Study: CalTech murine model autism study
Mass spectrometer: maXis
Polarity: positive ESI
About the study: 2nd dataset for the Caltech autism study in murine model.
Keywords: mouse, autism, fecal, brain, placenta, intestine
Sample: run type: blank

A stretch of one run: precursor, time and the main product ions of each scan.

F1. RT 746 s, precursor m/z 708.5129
strong (>30%): 495.269 663.453 708.512
medium (5-30%): 383.142 439.202 496.272 551.330 552.335 607.394 664.461

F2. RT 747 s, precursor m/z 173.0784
strong (>30%): 173.078
medium (5-30%): 130.062 133.929 151.939

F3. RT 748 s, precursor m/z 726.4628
strong (>30%): 685.434 686.439
medium (5-30%): 663.453 664.452 687.441
weak (<5%): 87.045 383.147 495.273 665.468 685.320

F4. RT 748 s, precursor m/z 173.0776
strong (>30%): 173.077
medium (5-30%): 133.918

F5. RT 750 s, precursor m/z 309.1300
strong (>30%): 309.129
medium (5-30%): 126.965 132.988 168.025 170.185 184.885 249.114 254.861 267.905 307.185

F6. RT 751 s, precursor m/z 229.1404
strong (>30%): 229.140
medium (5-30%): 133.975 134.960 145.958 148.083 164.966 174.114 184.884 187.982 205.993

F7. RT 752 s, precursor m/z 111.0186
strong (>30%): 81.052 88.002 97.009 109.017
medium (5-30%): 78.999 79.993 97.130 100.011 111.017

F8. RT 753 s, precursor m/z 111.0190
strong (>30%): 79.001 88.006 97.008 98.006
medium (5-30%): 92.999 106.013

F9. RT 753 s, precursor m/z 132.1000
strong (>30%): 86.094 88.001 132.100
medium (5-30%): 86.081 97.012 111.020 115.968 118.964 120.024 129.965

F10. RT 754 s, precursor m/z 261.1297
strong (>30%): 261.130
medium (5-30%): 135.941 235.900 243.883 259.074
weak (<5%): 80.946 148.925 162.043 241.879 243.102

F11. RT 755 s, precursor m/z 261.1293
strong (>30%): 261.130
medium (5-30%): 80.952 116.969 135.001 153.127 190.880 195.987 215.892 228.890 244.149

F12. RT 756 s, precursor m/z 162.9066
strong (>30%): 162.907
medium (5-30%): 80.949 138.953 143.958

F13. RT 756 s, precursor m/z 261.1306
strong (>30%): 261.130
medium (5-30%): 80.939 90.970 116.969 134.991 144.087 220.868 231.874 236.914 237.888

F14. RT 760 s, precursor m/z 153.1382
strong (>30%): 153.140
medium (5-30%): 134.097 135.926

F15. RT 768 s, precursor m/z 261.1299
strong (>30%): 261.130
medium (5-30%): 80.948 90.957 116.949 123.091 135.001 151.989 176.144 231.866 253.897

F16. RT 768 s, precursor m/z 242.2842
strong (>30%): 85.101 115.961 132.968 180.175 183.100 184.889 185.869 201.969 218.861 218.972

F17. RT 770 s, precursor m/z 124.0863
strong (>30%): 124.085
weak (<5%): 80.049 84.042 96.045 97.076 116.974

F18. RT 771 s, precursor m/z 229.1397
strong (>30%): 229.140
medium (5-30%): 129.069 145.946 149.073 184.209 184.891 186.981 187.982 188.909 200.087

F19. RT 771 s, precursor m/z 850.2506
strong (>30%): 223.063 299.062 355.068 356.066 371.105 372.100 429.089 850.241
medium (5-30%): 225.040 266.997

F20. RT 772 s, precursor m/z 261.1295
strong (>30%): 261.130
medium (5-30%): 80.947 90.976 166.089 184.887 230.833 233.903
weak (<5%): 133.962 135.001 245.138

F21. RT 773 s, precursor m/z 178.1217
strong (>30%): 178.119
medium (5-30%): 81.068 95.896 118.967 119.043 119.062 133.080 137.972 159.962

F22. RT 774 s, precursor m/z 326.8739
strong (>30%): 158.965 243.878 261.893
medium (5-30%): 137.131 230.867 230.897 244.884 258.866 262.896 279.902

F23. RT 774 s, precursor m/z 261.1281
strong (>30%): 134.997 261.127
medium (5-30%): 80.947 90.976 119.083 184.892 200.858 201.906 220.170 220.869

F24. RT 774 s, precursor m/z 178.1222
strong (>30%): 178.120
medium (5-30%): 82.942 96.920 119.047 135.924 137.927 144.080 153.932 159.967 161.963

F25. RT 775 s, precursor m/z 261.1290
strong (>30%): 261.130
medium (5-30%): 95.047 101.075 115.961 133.042 137.057 184.886 215.893 227.144 243.104

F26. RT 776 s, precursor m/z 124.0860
strong (>30%): 124.086
weak (<5%): 115.958

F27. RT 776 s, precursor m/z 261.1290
strong (>30%): 261.130
medium (5-30%): 153.089 161.101 174.075 184.891 222.844 230.871 232.854 238.878
weak (<5%): 80.946

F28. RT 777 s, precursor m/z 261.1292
strong (>30%): 261.128
medium (5-30%): 90.973 111.899 206.117 243.879
weak (<5%): 149.057 163.082 184.883 222.863 251.911

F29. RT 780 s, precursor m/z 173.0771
strong (>30%): 173.078
medium (5-30%): 104.993 114.054 130.036

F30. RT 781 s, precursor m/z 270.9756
strong (>30%): 135.001
medium (5-30%): 90.976 164.952 184.888 189.109 191.123 202.986 229.991 231.142 244.913

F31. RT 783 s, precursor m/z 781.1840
strong (>30%): 781.185
medium (5-30%): 146.980 184.073 296.902 301.059 357.069 371.104 372.110 373.096 599.490

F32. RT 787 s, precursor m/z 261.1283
strong (>30%): 261.129
medium (5-30%): 124.085 134.999 136.053 147.082 190.987 198.957 220.859 230.874 233.897

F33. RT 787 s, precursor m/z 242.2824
strong (>30%): 242.279
medium (5-30%): 112.947 159.969 178.952 184.884 197.982 210.889 238.883
weak (<5%): 114.955 230.873

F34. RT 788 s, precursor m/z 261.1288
strong (>30%): 261.129
medium (5-30%): 80.948 116.961 195.874 220.856 236.896 238.001 240.886 243.880 254.906

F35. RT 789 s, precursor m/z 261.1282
strong (>30%): 261.130
medium (5-30%): 80.948 87.043 134.997 159.967 204.859 218.888 236.893 238.882 255.903

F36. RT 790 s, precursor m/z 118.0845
strong (>30%): 118.085
weak (<5%): 76.933 94.943

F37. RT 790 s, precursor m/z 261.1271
strong (>30%): 261.130
medium (5-30%): 135.971 173.133 220.867 226.994 233.898 238.985 250.937 254.898
weak (<5%): 145.078

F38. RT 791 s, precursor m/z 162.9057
strong (>30%): 162.907
medium (5-30%): 118.973 127.975 135.988 136.985 137.961 148.084

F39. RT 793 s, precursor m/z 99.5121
strong (>30%): 88.005 97.009 98.004
medium (5-30%): 89.002 96.005

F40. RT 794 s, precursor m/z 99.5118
strong (>30%): 88.004 97.008
medium (5-30%): 79.001 92.940 93.004
weak (<5%): 88.998 98.009

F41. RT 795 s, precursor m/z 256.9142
strong (>30%): 233.897 235.889 251.905
medium (5-30%): 115.966 173.115 192.872 212.879 215.854 228.890 253.900

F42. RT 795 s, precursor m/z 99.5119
strong (>30%): 88.004 97.009 98.008
medium (5-30%): 87.000 89.001 89.950 92.949
weak (<5%): 78.999 88.106 93.000

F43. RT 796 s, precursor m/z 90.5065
strong (>30%): 88.003
medium (5-30%): 78.998 83.996 87.005 89.003
weak (<5%): 79.997 83.933 87.977

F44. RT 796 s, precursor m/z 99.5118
strong (>30%): 88.004 97.009
medium (5-30%): 78.999 93.997 98.007
weak (<5%): 74.934 89.001 91.010 93.003

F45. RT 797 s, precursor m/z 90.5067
strong (>30%): 88.003
medium (5-30%): 78.999 87.004
weak (<5%): 79.999 83.997 89.001

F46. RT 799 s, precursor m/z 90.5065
strong (>30%): 87.003 88.004
medium (5-30%): 77.999 78.999 79.019 89.001
weak (<5%): 75.944 79.996 83.999 84.993

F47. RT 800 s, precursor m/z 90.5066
strong (>30%): 87.004 88.004
medium (5-30%): 77.999 78.998 88.022 89.002
weak (<5%): 79.017 82.993

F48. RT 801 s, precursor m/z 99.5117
strong (>30%): 87.004 88.003 97.009 98.006
medium (5-30%): 78.998 82.997 96.009
weak (<5%): 74.940 89.002 92.003

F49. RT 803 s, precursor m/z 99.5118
strong (>30%): 87.004 88.004 96.007 97.009 98.006
medium (5-30%): 77.997 79.998 82.997 91.008 95.007

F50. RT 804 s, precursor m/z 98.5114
strong (>30%): 87.003 96.009 97.009
medium (5-30%): 77.999 79.017 85.024 86.007 88.002 92.947 95.010

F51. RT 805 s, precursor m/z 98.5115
strong (>30%): 87.004 96.010
medium (5-30%): 77.997 78.998 86.007 88.881 97.008
weak (<5%): 81.960 90.008 95.013

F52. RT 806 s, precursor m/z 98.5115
strong (>30%): 87.004 96.010
medium (5-30%): 77.998 86.001 88.004 90.008 90.948 97.009
weak (<5%): 76.999 89.000

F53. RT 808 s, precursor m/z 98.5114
strong (>30%): 87.004 96.010
medium (5-30%): 77.998 88.004
weak (<5%): 76.999 82.996 90.006 93.002 95.014 97.008

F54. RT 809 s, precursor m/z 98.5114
strong (>30%): 87.004 96.009
medium (5-30%): 77.997 86.006 97.011
weak (<5%): 79.004 82.995 88.003 89.000 95.034

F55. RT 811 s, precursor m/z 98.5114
strong (>30%): 87.004 96.008
medium (5-30%): 77.999 82.996 86.005 88.003 95.012
weak (<5%): 88.023 90.946 97.009

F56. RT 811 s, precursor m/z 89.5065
strong (>30%): 87.004
medium (5-30%): 77.999 86.005
weak (<5%): 82.996 88.006

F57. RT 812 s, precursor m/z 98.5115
strong (>30%): 87.003 96.009
medium (5-30%): 77.999 90.948 95.011 97.009
weak (<5%): 82.997 86.006 90.004 92.005

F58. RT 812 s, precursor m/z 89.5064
strong (>30%): 87.004
medium (5-30%): 77.999 86.006
weak (<5%): 77.001 82.995

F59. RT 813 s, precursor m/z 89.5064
strong (>30%): 87.004
medium (5-30%): 77.998 86.006
weak (<5%): 77.002 82.997 88.005

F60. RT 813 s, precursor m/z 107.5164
strong (>30%): 86.005
medium (5-30%): 87.005 93.017 93.057 97.949 97.969 105.045

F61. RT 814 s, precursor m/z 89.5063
strong (>30%): 87.003
medium (5-30%): 77.999 86.006
weak (<5%): 77.001 82.996

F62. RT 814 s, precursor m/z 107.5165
strong (>30%): 75.886 81.996 84.015 86.006 89.964 93.019 95.011 104.982 105.996
medium (5-30%): 97.947

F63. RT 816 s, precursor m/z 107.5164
strong (>30%): 77.011 82.980 84.013 87.021 90.950 93.017 95.010 96.007 97.987 104.022

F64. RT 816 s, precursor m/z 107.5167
strong (>30%): 86.006 95.012 97.952 100.006
medium (5-30%): 76.999 84.076 84.100 90.003

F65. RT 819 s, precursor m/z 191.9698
strong (>30%): 132.958 150.937 191.969
medium (5-30%): 141.956 150.966 167.949 168.947 173.963 174.976 185.986

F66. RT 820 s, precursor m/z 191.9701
strong (>30%): 132.960 142.949 150.936 150.968 168.941 174.976 191.972
medium (5-30%): 113.962 173.970 185.982

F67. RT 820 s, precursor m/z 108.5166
strong (>30%): 86.006 87.004 96.009
medium (5-30%): 77.001 77.999 82.997 95.012 97.955 99.948
weak (<5%): 94.010

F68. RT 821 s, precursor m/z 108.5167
strong (>30%): 77.999 86.006 87.004 96.008
medium (5-30%): 76.998 82.995 90.947 95.011 99.947 100.941

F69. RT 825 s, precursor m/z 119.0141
strong (>30%): 108.014
medium (5-30%): 76.933 95.028 96.009 99.011 99.947 107.989 111.980 117.018 119.015

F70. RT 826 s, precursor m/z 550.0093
strong (>30%): 115.959 526.992
medium (5-30%): 133.969 507.846 525.988 527.495 527.996 538.007 538.494 539.001

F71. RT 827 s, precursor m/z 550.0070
strong (>30%): 115.959 526.991 527.489
medium (5-30%): 113.964 133.969 229.916 365.392 508.970 526.925 527.991

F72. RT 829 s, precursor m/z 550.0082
strong (>30%): 526.993 527.497
medium (5-30%): 115.960 117.958 229.920 337.810 483.003 526.000 527.993 538.505

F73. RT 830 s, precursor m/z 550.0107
strong (>30%): 526.989 527.496
medium (5-30%): 115.960 134.976 316.341 468.514 516.347 526.003 527.990 538.491

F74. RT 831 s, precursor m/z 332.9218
strong (>30%): 208.885 218.865 245.889 263.903 308.897 309.907 310.910
medium (5-30%): 240.907 281.911 311.907

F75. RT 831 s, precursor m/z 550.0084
strong (>30%): 526.993
medium (5-30%): 115.959 133.969 428.416 429.076 525.992 527.489 527.994
weak (<5%): 184.954 509.756

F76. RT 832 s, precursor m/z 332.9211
strong (>30%): 222.897 236.882 245.888 281.907 308.901 309.906
medium (5-30%): 190.875 240.906 254.886 263.902

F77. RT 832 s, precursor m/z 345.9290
strong (>30%): 184.882 222.900 250.895 268.904 321.923 322.913 323.922
medium (5-30%): 240.906 263.895 281.916

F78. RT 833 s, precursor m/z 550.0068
strong (>30%): 526.991
medium (5-30%): 115.958 133.969 245.924 247.932 433.941 527.488 527.993 539.007
weak (<5%): 482.000

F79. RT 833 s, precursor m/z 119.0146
strong (>30%): 108.014 117.014
medium (5-30%): 87.005 90.008 95.012 96.008 99.011 107.030 112.979 113.959

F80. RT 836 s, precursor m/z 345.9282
strong (>30%): 222.900 240.909 263.892 281.911 321.922 322.913 323.924
medium (5-30%): 186.877 268.904 320.924

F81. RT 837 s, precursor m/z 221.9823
strong (>30%): 135.047 141.957 159.970
medium (5-30%): 139.961 157.973 158.014 180.987 182.980 189.986 199.943

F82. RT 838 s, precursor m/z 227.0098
strong (>30%): 98.973 140.000 157.991 158.010 185.984
medium (5-30%): 113.962 125.985 161.968 181.003 186.959

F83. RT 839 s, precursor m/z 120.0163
strong (>30%): 108.014
medium (5-30%): 96.008 109.002 111.966 112.976 117.014 118.015
weak (<5%): 76.997 99.009 115.961

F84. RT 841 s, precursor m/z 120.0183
strong (>30%): 97.013 99.010 108.013
medium (5-30%): 87.006 108.954 109.008 112.976 113.962 117.016 118.015

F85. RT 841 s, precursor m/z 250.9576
strong (>30%): 133.970 150.970 227.936 245.947
medium (5-30%): 115.959 167.913 168.923 170.956 203.939 204.943

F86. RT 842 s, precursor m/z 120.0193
strong (>30%): 108.015 113.963
medium (5-30%): 85.005 92.000 95.944 96.939 99.008 111.970 117.014 118.012

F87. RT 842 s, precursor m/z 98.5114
strong (>30%): 87.003 96.009
medium (5-30%): 77.999 86.005
weak (<5%): 82.996 85.989 88.005 90.009 95.008 97.009

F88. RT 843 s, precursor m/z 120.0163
strong (>30%): 108.014
medium (5-30%): 96.010 96.999 97.014 97.951 98.943 99.007 109.016 113.963 117.014

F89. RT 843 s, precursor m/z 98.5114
strong (>30%): 87.004 96.009
medium (5-30%): 77.999 82.997 86.006 96.999
weak (<5%): 88.002 90.946 93.002 95.013

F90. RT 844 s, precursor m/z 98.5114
strong (>30%): 87.003 96.008
medium (5-30%): 77.998 86.006 97.008
weak (<5%): 77.001 78.998 82.996 90.008 90.947

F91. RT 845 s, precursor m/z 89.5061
strong (>30%): 87.003
medium (5-30%): 77.999 86.006
weak (<5%): 77.002 88.005

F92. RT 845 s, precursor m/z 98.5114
strong (>30%): 87.004 96.008
medium (5-30%): 77.001 77.998 82.996 86.006 97.009
weak (<5%): 88.003 90.944 90.989

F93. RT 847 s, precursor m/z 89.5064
strong (>30%): 87.003
medium (5-30%): 77.998 86.007
weak (<5%): 77.000 79.016 85.988 88.003

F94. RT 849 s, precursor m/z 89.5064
strong (>30%): 87.003
medium (5-30%): 77.998 86.007
weak (<5%): 82.995 86.976 87.116 88.002

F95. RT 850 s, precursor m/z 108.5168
strong (>30%): 87.001 96.009
medium (5-30%): 77.997 86.006 90.007 95.010 95.030 97.950 99.007 103.891

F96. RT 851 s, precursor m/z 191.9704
strong (>30%): 132.957 150.967 191.971
medium (5-30%): 142.956 146.009 148.976 151.962 167.972 172.974 173.958

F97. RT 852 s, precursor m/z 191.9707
strong (>30%): 132.957 150.968 173.958 191.968
medium (5-30%): 131.950 142.953 148.991 162.967 168.946 174.973

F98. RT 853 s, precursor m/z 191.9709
strong (>30%): 132.958 142.953 150.969 173.959 191.970
medium (5-30%): 149.962 150.935 162.964 167.970 189.868

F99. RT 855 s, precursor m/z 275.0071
strong (>30%): 132.958 191.972 209.982 233.986
medium (5-30%): 150.969 173.967 205.962 214.992 232.997 262.148

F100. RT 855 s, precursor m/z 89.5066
strong (>30%): 87.004
medium (5-30%): 77.999
weak (<5%): 77.978 82.996 86.006 86.962 87.034
